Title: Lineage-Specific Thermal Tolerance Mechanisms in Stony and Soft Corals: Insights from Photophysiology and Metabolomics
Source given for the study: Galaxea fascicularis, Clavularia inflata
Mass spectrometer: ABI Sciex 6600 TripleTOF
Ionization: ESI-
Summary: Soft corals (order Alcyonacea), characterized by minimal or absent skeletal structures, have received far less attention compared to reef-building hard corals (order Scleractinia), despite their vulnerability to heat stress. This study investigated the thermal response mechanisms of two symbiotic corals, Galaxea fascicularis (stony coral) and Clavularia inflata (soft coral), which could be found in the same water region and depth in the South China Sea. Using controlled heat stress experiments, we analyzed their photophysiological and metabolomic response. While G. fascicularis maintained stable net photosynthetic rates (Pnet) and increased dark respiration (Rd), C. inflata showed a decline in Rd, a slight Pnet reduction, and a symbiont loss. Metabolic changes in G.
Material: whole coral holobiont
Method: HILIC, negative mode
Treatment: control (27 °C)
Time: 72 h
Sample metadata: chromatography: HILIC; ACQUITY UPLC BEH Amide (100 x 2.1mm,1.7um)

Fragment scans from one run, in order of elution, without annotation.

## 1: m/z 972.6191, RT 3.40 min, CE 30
strong (>30%): 912.614
weak (<5%): 909.716

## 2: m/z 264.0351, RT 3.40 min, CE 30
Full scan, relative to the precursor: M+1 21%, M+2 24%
strong (>30%): 78.035 122.026

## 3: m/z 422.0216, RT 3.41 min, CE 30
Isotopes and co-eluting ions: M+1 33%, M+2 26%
strong (>30%): 122.024 280.011 280.024
medium (5-30%): 122.031

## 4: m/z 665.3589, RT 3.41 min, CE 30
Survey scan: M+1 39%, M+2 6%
strong (>30%): 621.328
medium (5-30%): 436.237 437.255 508.289 665.361
weak (<5%): 371.200 436.213 437.230 508.259

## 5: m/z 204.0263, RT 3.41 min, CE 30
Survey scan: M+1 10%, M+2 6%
strong (>30%): 59.016 61.987 78.036 78.041
medium (5-30%): 60.019 61.020

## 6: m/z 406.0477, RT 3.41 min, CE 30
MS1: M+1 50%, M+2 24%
strong (>30%): 78.033 122.024
medium (5-30%): 59.015

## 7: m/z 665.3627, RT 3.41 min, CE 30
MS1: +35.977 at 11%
strong (>30%): 621.337
medium (5-30%): 436.228 437.254 508.280
weak (<5%): 576.300

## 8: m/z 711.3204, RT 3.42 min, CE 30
strong (>30%): 397.132 651.356
medium (5-30%): 253.212 395.871 415.141 711.326
weak (<5%): 119.037 161.042 397.179 415.171 651.395 711.310

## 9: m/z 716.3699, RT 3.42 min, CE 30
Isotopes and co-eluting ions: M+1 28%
strong (>30%): 61.988 397.133 397.142 399.134 653.367

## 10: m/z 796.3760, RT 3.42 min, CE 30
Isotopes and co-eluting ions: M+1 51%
strong (>30%): 122.025 275.204 397.136 673.342
medium (5-30%): 78.035 415.145

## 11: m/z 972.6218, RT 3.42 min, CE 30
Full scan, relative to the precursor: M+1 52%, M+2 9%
strong (>30%): 912.603
weak (<5%): 179.058

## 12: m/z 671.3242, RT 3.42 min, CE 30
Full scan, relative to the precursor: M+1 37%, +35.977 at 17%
strong (>30%): 397.137 415.142
medium (5-30%): 273.186
weak (<5%): 71.011 179.047 229.194 253.095

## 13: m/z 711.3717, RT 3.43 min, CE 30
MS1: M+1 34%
strong (>30%): 397.133 415.146 651.359
medium (5-30%): 253.214 673.356
weak (<5%): 89.019 119.037 143.034 235.069 235.084 305.092 323.094

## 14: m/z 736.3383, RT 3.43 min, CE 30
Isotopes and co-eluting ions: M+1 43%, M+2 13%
strong (>30%): 61.988
medium (5-30%): 397.123 397.144 398.133 399.136 400.142 415.134 676.345 676.375
weak (<5%): 89.028 278.227 398.160 675.338

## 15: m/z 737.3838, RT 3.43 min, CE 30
strong (>30%): 61.989 397.130 677.365
medium (5-30%): 235.082 237.081 279.237 398.138 399.134 415.145 416.155 417.138
weak (<5%): 397.153

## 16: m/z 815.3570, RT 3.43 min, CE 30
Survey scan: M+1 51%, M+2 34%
strong (>30%): 695.316
medium (5-30%): 141.019 755.307
weak (<5%): 755.348

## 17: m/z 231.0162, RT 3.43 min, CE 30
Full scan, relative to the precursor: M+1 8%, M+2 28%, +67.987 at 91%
strong (>30%): 96.960
medium (5-30%): 57.974 61.989 79.959 151.028

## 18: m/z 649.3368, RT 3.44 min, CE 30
strong (>30%): 397.130 415.140
medium (5-30%): 89.029 101.026 119.032

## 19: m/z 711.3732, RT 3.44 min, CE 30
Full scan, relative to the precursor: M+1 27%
strong (>30%): 397.131 651.363
medium (5-30%): 415.143
weak (<5%): 119.035 143.036 179.055 235.081 253.093 253.216 275.197 415.121 651.407 675.347 711.366

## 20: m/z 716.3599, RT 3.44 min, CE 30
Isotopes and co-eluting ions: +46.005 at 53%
strong (>30%): 61.989 275.193 397.121

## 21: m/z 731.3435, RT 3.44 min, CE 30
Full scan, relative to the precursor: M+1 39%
strong (>30%): 397.133 415.140
medium (5-30%): 273.185
weak (<5%): 253.085 671.306 671.334 671.359

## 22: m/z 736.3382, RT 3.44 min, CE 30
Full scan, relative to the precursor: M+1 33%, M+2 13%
strong (>30%): 61.988
medium (5-30%): 275.209 276.199 397.131 398.130 399.130 399.143 415.143 675.349 676.334 676.353 736.332
weak (<5%): 277.212 400.144

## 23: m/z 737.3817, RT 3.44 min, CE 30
strong (>30%): 61.988 397.127 677.370
medium (5-30%): 397.116 398.130 399.158 415.138
weak (<5%): 45.996

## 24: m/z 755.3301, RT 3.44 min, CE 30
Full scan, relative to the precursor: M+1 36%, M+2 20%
strong (>30%): 695.313
medium (5-30%): 437.113 695.271
weak (<5%): 397.133 419.108 695.364

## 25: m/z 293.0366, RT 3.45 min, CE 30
strong (>30%): 151.025 221.150
medium (5-30%): 108.018 112.983

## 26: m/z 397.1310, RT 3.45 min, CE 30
strong (>30%): 218.028 276.940
medium (5-30%): 59.015 336.950

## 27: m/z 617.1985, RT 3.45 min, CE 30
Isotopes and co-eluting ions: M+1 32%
strong (>30%): 541.190 585.180

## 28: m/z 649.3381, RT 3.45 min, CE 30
strong (>30%): 395.882 397.131 415.148
medium (5-30%): 89.024 251.191

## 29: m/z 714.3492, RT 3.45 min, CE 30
strong (>30%): 61.990 654.401
medium (5-30%): 397.135 397.155 398.145
weak (<5%): 45.994 436.274

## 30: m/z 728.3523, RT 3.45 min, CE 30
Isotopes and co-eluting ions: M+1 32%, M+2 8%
strong (>30%): 621.333

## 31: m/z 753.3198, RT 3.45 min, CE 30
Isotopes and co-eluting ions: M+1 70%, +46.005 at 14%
strong (>30%): 437.107 693.293
medium (5-30%): 437.135 543.005

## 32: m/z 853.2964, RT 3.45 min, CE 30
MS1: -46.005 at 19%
strong (>30%): 793.252 793.296 853.304

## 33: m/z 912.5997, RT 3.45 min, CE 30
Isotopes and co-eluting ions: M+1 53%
strong (>30%): 912.606
weak (<5%): 912.560

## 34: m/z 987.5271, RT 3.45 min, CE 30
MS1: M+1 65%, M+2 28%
strong (>30%): 987.526

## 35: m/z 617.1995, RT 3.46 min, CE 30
strong (>30%): 585.174
medium (5-30%): 526.164 541.182 558.201 570.148 617.197

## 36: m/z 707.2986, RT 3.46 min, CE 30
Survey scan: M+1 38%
strong (>30%): 397.132 397.149 415.145 647.326
medium (5-30%): 249.186 707.308
weak (<5%): 89.026 161.043 235.085 253.093

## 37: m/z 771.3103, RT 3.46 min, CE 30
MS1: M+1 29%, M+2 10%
strong (>30%): 711.283
medium (5-30%): 275.197 397.118 435.079 664.936 711.305 711.367
weak (<5%): 453.094 711.333

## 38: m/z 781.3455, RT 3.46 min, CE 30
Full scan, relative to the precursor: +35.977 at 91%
strong (>30%): 721.330
medium (5-30%): 397.124 437.119 721.445
weak (<5%): 61.988

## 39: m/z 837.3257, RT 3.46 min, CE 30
strong (>30%): 519.103 695.313 777.310
medium (5-30%): 777.345

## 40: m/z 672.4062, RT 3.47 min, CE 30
strong (>30%): 672.416
medium (5-30%): 144.064 262.092 397.128 398.135 415.146 416.151 654.388
weak (<5%): 170.043 188.049 273.186 280.104 409.303 654.362

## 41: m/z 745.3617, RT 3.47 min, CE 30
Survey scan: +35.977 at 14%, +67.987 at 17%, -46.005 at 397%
strong (>30%): 397.134 415.141
medium (5-30%): 287.198 685.349
weak (<5%): 189.166 685.288

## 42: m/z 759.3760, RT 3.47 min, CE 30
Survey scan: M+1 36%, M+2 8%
strong (>30%): 301.216 397.135 415.144
medium (5-30%): 699.341 699.366
weak (<5%): 179.051 217.068 305.084 651.120

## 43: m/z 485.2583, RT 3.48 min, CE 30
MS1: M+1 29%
strong (>30%): 201.026 485.262
medium (5-30%): 184.105 300.152 343.029
weak (<5%): 130.088 243.129 256.162 343.045

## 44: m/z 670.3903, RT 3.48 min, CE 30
strong (>30%): 670.383
medium (5-30%): 262.098

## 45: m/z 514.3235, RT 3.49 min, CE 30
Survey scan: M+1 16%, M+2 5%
strong (>30%): 470.296
medium (5-30%): 186.124 187.111 514.326
weak (<5%): 186.132

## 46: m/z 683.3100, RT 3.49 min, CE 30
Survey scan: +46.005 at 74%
strong (>30%): 397.124 647.312 683.301
medium (5-30%): 235.093

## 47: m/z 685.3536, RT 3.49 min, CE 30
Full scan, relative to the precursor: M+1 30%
strong (>30%): 397.133 415.140
medium (5-30%): 227.200 625.345
weak (<5%): 119.029 143.034 235.079 235.086 253.088 287.067 287.083 397.163 625.380 647.335

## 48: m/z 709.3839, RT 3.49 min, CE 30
strong (>30%): 397.132 398.140 415.148
medium (5-30%): 251.192 399.140 649.338
weak (<5%): 89.021 161.046 250.187 416.158 417.151 649.307

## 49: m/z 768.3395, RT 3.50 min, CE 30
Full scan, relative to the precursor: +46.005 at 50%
strong (>30%): 724.322 768.329
medium (5-30%): 61.987

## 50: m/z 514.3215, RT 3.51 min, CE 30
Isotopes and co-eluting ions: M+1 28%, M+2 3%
strong (>30%): 470.295
medium (5-30%): 186.120
weak (<5%): 130.088 231.131 299.208 369.284 470.552 484.313 514.321

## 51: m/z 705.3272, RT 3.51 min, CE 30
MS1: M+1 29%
strong (>30%): 397.128 415.149
medium (5-30%): 119.039 247.171 415.138

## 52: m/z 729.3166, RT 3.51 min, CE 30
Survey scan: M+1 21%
strong (>30%): 669.277 669.301 669.359
medium (5-30%): 141.019 593.278 666.342 693.305

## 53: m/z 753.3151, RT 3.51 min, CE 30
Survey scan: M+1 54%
strong (>30%): 437.125 693.300
medium (5-30%): 437.105 693.264

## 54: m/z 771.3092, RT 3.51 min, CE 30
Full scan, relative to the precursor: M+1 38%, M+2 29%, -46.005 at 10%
strong (>30%): 711.292
medium (5-30%): 453.084 453.114 591.253 727.284
weak (<5%): 453.105 711.345

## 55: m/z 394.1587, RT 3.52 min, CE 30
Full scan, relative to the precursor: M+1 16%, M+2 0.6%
strong (>30%): 145.060 350.130
medium (5-30%): 127.053 146.064 164.071 183.042 214.087 231.114

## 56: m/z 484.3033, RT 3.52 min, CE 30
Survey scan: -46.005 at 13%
strong (>30%): 484.305
medium (5-30%): 140.011
weak (<5%): 343.041

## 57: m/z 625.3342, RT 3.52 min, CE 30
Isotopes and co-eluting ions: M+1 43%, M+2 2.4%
strong (>30%): 227.203 397.132 415.138
medium (5-30%): 101.021

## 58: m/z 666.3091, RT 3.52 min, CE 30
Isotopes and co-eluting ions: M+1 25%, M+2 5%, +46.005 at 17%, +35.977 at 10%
strong (>30%): 563.281 593.287
medium (5-30%): 557.285 575.275 575.303 666.306
weak (<5%): 312.163 407.184 545.282 593.352

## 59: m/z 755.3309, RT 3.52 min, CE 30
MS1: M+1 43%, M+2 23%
strong (>30%): 695.315
medium (5-30%): 397.125
weak (<5%): 419.099 587.800

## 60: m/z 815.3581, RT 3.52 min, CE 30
strong (>30%): 141.017 695.296 695.320
medium (5-30%): 357.204 439.114 673.330 755.342
weak (<5%): 437.110 755.326

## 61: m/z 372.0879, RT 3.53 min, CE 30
strong (>30%): 59.012 61.989 85.037 139.023 139.036 340.070
medium (5-30%): 41.999 127.040

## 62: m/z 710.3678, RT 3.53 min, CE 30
strong (>30%): 61.988 252.209 397.132 398.130 398.156 415.134 415.159 416.148
medium (5-30%): 61.997 250.191 275.197 397.154 399.145

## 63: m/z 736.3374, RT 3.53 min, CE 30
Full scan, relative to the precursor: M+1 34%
strong (>30%): 61.989
medium (5-30%): 398.129 399.134 676.354
weak (<5%): 276.206 277.200 397.126 399.121 399.155 400.127 417.156 418.150 636.847 676.377

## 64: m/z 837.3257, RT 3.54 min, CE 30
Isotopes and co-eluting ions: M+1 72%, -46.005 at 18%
strong (>30%): 777.309 837.318
medium (5-30%): 750.514

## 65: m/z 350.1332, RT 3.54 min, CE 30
strong (>30%): 61.989 172.115 185.096

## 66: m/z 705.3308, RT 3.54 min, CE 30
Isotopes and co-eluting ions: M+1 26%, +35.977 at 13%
strong (>30%): 397.134 415.145
medium (5-30%): 247.171 594.304
weak (<5%): 101.024 235.070

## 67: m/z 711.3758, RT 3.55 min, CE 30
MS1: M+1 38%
strong (>30%): 397.134 651.359
medium (5-30%): 415.147
weak (<5%): 61.990 119.036 179.055 235.084 253.210 253.227 305.098 395.875 399.144 415.198 673.328

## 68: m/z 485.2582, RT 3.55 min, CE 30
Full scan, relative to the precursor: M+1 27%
strong (>30%): 485.260
medium (5-30%): 300.154
weak (<5%): 59.013 110.026 130.087 183.070 187.071 201.025 238.143 243.136 256.165 257.197 259.125 271.203

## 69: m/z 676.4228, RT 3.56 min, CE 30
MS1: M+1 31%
strong (>30%): 72.991 347.249 539.324 584.380 598.393 639.927
medium (5-30%): 59.012 61.990 365.266 583.377

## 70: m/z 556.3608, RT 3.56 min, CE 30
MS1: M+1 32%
strong (>30%): 482.324
weak (<5%): 409.235 556.355

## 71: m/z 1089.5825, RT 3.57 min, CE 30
strong (>30%): 1089.589
weak (<5%): 472.773 473.418

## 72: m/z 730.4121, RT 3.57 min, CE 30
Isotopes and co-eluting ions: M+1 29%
strong (>30%): 730.415
medium (5-30%): 670.278 700.402
weak (<5%): 221.243 221.268 222.076 224.209 224.802 225.938 225.952 226.134 228.155 383.238 527.407

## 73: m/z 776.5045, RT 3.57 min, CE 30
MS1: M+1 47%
strong (>30%): 776.508
weak (<5%): 241.008 746.373 758.684

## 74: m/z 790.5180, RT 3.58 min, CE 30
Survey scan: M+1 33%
strong (>30%): 790.525
weak (<5%): 241.010 670.301 674.481

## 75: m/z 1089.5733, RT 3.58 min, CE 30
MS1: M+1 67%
strong (>30%): 1089.580
weak (<5%): 61.993

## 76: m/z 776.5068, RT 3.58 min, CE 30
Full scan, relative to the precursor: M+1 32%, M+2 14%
strong (>30%): 776.511
weak (<5%): 776.589

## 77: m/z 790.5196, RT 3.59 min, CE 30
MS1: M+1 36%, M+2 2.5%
strong (>30%): 790.524
weak (<5%): 681.791 776.490

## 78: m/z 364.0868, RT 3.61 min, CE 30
strong (>30%): 61.989
medium (5-30%): 59.014 75.005 220.999

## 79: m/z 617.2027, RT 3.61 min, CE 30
strong (>30%): 470.210 497.196 529.215 572.959
medium (5-30%): 558.172

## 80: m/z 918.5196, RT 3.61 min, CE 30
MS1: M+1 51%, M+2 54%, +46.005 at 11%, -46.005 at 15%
strong (>30%): 798.470 858.495
weak (<5%): 858.527

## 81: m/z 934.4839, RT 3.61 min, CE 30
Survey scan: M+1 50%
strong (>30%): 814.443 874.446 874.483
medium (5-30%): 814.491 874.513 890.454
weak (<5%): 817.424

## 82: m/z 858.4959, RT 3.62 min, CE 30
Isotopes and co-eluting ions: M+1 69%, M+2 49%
strong (>30%): 776.497 776.536 798.481
medium (5-30%): 784.583 798.448

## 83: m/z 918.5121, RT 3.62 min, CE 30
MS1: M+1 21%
strong (>30%): 798.473 858.501
medium (5-30%): 858.454
weak (<5%): 141.016

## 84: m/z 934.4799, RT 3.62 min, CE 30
strong (>30%): 874.473
medium (5-30%): 814.434 817.409 890.452
weak (<5%): 814.461 817.435 817.475

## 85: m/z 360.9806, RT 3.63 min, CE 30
strong (>30%): 59.014 173.013 203.023 217.003
medium (5-30%): 156.979 159.000 202.987 218.009 219.002
weak (<5%): 159.037 175.005 201.020 301.027 343.156

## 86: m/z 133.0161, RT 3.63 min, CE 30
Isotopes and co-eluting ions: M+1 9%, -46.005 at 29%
strong (>30%): 59.015

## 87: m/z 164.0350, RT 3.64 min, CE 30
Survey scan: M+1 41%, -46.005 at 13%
strong (>30%): 61.990

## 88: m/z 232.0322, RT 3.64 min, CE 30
strong (>30%): 73.012 133.014 188.039

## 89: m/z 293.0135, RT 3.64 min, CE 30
strong (>30%): 120.976 138.988 221.151 230.995
medium (5-30%): 67.014 112.992 143.988 207.110 277.988
weak (<5%): 43.002 61.987 87.060

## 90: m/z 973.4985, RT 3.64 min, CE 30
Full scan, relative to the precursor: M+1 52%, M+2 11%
strong (>30%): 856.491 929.454 973.487
medium (5-30%): 856.437 856.463

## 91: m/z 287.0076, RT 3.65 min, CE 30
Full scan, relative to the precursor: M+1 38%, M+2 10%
strong (>30%): 44.997 61.988
